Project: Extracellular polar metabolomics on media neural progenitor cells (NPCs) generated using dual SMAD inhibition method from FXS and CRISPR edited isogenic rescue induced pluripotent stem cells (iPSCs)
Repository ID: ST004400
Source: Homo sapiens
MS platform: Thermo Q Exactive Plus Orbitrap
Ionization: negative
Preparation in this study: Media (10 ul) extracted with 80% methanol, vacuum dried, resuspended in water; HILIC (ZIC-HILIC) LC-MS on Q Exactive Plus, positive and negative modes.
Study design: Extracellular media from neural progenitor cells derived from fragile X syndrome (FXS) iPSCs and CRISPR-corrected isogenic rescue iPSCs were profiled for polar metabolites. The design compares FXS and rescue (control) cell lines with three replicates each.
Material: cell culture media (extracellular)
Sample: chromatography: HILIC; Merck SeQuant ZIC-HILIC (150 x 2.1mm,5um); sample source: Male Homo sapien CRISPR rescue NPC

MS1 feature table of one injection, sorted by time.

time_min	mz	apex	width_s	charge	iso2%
12.80	76.003	1.4e5	6	-	-
12.80	158.071	1.0e5	48	-	-
12.80	137.046	1.0e5	6	-	-
12.80	204.088	9.3e4	16	-	-
12.80	98.035	8.9e4	6	-	-
12.80	191.093	8.7e4	14	-	-
12.80	170.046	8.5e4	33	-	-
12.80	79.029	8.2e4	6	-	-
12.80	115.050	7.6e4	27	-	-
12.80	104.024	6.9e4	6	-	-
12.80	176.082	6.9e4	10	-	-
12.80	115.029	6.0e4	9	-	-
12.80	201.089	5.8e4	10	-	-
12.80	94.040	5.6e4	6	-	-
12.83	199.073	8.4e4	6	-	-
12.83	341.192	9.0e4	12	1	-
12.85	94.992	5.2e5	9	-	-
12.85	203.093	9.4e4	16	-	-
12.85	94.950	7.1e4	52	-	-
12.85	234.928	6.5e4	111	-	-
12.85	117.927	6.4e4	26	-	-
12.87	172.950	1.3e5	16	-	-
12.90	172.965	1.4e5	33	-	-
12.90	306.077	1.1e5	108	-	-
12.90	114.027	6.7e4	56	-	-
12.90	132.029	6.1e4	39	-	-
12.92	133.050	6.0e5	4	-	-
12.92	135.030	2.2e5	23	-	-
12.92	158.126	7.5e4	207	-	-
12.92	173.094	7.2e4	9	-	-
12.92	164.071	6.9e4	76	-	-
12.92	134.017	6.4e4	19	-	-
12.92	137.071	6.2e4	10	-	-
12.92	154.050	5.8e4	35	-	-
12.95	124.006	6.9e4	35	-	-
12.95	271.082	6.4e4	29	-	-
12.95	391.180	6.2e4	29	-	-
12.97	178.058	1.6e5	30	-	-
12.97	173.110	1.1e5	16	-	-
12.97	152.034	6.4e4	11	-	-
